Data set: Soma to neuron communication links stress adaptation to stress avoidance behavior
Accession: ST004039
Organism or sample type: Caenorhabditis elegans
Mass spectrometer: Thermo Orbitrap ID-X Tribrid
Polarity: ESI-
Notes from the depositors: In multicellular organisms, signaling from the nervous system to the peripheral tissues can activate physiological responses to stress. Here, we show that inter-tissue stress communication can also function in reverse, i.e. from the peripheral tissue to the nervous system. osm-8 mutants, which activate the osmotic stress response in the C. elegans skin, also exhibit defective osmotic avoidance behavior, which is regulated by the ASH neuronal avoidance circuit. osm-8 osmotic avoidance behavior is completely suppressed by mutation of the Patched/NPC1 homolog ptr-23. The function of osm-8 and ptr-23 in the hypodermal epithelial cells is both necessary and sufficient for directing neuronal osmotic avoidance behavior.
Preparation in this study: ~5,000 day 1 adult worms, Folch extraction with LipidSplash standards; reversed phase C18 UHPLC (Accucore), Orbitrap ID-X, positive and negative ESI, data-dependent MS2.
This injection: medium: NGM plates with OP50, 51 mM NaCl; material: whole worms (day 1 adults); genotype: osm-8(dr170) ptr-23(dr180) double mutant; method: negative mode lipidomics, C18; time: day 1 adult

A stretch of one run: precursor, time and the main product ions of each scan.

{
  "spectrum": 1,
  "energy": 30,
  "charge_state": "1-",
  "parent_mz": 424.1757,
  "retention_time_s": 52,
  "msms": [[280.9623,10],[157.3102,11],[121.8314,9],[83.7811,10],[71.5255,10],[61.9882,100],[59.7230,10],[57.2925,10]]
}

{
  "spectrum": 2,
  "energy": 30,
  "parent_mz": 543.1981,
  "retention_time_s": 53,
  "msms": [[380.2732,26],[190.0515,53],[145.0509,100],[127.0388,27],[87.0087,89]]
}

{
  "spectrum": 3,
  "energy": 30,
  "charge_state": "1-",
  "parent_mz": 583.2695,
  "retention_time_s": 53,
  "msms": [[348.9567,74],[191.7461,76],[152.1255,72],[99.0090,100],[70.1504,96],[65.7217,72]]
}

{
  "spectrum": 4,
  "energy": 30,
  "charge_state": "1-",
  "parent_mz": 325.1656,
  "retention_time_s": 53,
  "msms": [[59.0138,100]]
}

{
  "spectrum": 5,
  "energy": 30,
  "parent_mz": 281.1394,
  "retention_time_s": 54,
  "msms": [[281.1400,100],[101.9364,97]]
}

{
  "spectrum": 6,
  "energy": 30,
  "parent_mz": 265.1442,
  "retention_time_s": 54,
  "msms": [[265.1478,100],[221.1167,3],[203.1450,3],[195.1398,4],[152.9941,2],[96.9599,12]]
}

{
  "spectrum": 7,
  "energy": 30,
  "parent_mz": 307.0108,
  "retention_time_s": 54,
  "msms": [[225.0074,100],[91.6850,26],[85.7856,25],[80.7802,20],[79.4458,20],[59.0138,51]]
}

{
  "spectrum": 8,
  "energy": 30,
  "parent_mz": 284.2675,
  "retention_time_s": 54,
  "msms": [[284.2681,52],[225.0073,9],[179.0168,5],[94.0764,5],[59.0138,100]]
}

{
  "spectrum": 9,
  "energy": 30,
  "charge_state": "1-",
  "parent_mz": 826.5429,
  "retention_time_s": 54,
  "msms": [[605.0725,100],[510.1706,91],[212.0069,100],[159.0299,94],[152.0688,95]]
}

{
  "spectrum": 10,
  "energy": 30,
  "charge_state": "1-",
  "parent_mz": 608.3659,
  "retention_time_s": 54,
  "msms": [[608.3668,100],[455.3246,25],[372.8257,22],[98.8185,22],[68.7165,20]]
}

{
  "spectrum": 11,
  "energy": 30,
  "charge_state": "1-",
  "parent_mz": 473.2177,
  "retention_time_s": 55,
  "msms": [[59.0139,100]]
}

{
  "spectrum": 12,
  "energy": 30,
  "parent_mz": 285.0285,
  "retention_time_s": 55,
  "msms": [[225.0090,14],[178.2037,4],[171.0603,5],[135.0691,4],[59.0138,100]]
}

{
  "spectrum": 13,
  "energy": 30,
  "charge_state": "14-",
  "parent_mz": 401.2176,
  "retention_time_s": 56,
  "msms": [[1699.7891,100],[1072.5850,80],[746.6885,62]]
}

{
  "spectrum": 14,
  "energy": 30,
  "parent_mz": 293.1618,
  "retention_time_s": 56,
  "msms": [[277.0391,29],[249.1847,41],[236.1059,100],[221.1544,72],[220.1460,40],[193.1608,56],[111.8636,25],[95.8551,21],[89.8785,23],[59.0136,43]]
}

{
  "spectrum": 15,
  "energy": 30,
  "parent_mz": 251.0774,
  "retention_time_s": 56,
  "msms": [[219.0524,100],[211.7920,43],[175.4782,45],[71.5802,40],[68.2654,40],[56.8042,38]]
}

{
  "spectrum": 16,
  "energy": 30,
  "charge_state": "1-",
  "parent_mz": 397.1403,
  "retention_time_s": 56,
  "msms": [[316.6891,44],[276.2763,47],[246.0381,51],[211.8147,51],[156.8434,39],[68.0602,43],[59.0138,100]]
}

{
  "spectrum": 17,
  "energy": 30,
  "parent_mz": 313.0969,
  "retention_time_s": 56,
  "msms": [[313.0934,19],[295.0675,55],[218.9663,10],[175.0219,12],[143.9010,52],[79.9574,18],[59.0137,100]]
}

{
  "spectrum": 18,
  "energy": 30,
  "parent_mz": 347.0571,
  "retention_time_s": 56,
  "msms": [[183.1085,11],[88.9849,12],[88.5088,13],[59.0139,100]]
}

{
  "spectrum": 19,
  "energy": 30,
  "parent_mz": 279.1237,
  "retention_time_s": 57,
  "msms": [[96.0099,69],[69.9300,74],[59.0137,100]]
}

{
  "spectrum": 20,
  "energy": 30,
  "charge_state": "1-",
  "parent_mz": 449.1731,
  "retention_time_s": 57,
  "msms": [[267.7538,75],[235.9720,59],[91.0860,60],[61.9883,100]]
}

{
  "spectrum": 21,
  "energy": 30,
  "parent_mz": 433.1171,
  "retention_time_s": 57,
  "msms": [[416.9831,12],[357.0150,8],[293.0719,7],[285.9743,7],[284.9745,100],[121.0297,6],[101.0622,3],[61.9887,3],[59.0137,12],[56.0064,3]]
}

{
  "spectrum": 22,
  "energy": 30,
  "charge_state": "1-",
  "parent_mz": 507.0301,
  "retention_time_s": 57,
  "msms": [[489.0235,8],[477.1972,9],[358.9919,10],[284.9746,100],[202.0403,8],[193.9817,8],[102.9528,9],[57.0348,9]]
}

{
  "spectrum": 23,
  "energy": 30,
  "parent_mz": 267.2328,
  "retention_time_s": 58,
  "msms": [[267.2324,100],[223.1708,5]]
}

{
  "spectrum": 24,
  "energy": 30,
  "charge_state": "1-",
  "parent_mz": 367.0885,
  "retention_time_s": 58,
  "msms": [[367.0894,100],[351.0583,16],[252.4466,4],[208.7274,4],[179.4865,3],[166.5464,3],[149.3448,4],[121.3213,3],[120.7256,3],[114.7555,4],[77.3782,3],[66.4460,3],[64.5856,3],[61.5246,4],[60.8613,3],[59.0138,7],[52.8173,3]]
}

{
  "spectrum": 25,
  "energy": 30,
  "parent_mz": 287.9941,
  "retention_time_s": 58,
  "msms": [[227.9732,16],[59.0138,100]]
}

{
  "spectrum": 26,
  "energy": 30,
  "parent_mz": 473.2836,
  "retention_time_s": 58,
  "msms": [[473.2835,4],[59.0139,100]]
}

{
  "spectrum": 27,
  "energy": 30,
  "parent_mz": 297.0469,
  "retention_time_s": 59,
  "msms": [[297.0482,100],[281.0168,26],[163.0347,18],[80.0752,14],[78.9705,17],[59.0138,33]]
}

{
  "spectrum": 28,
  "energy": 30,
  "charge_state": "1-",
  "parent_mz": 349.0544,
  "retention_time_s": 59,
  "msms": [[141.0077,18],[130.9604,19],[60.9170,18],[59.0138,100]]
}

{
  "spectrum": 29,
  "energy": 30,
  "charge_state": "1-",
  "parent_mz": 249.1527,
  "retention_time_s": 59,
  "msms": [[116.8912,81],[113.1591,88],[95.6808,100],[94.9623,86],[86.8143,80],[85.1503,89]]
}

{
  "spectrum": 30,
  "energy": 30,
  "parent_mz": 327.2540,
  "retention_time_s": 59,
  "msms": [[327.2572,89],[265.1831,16],[169.8815,16],[76.0057,16],[59.0138,100]]
}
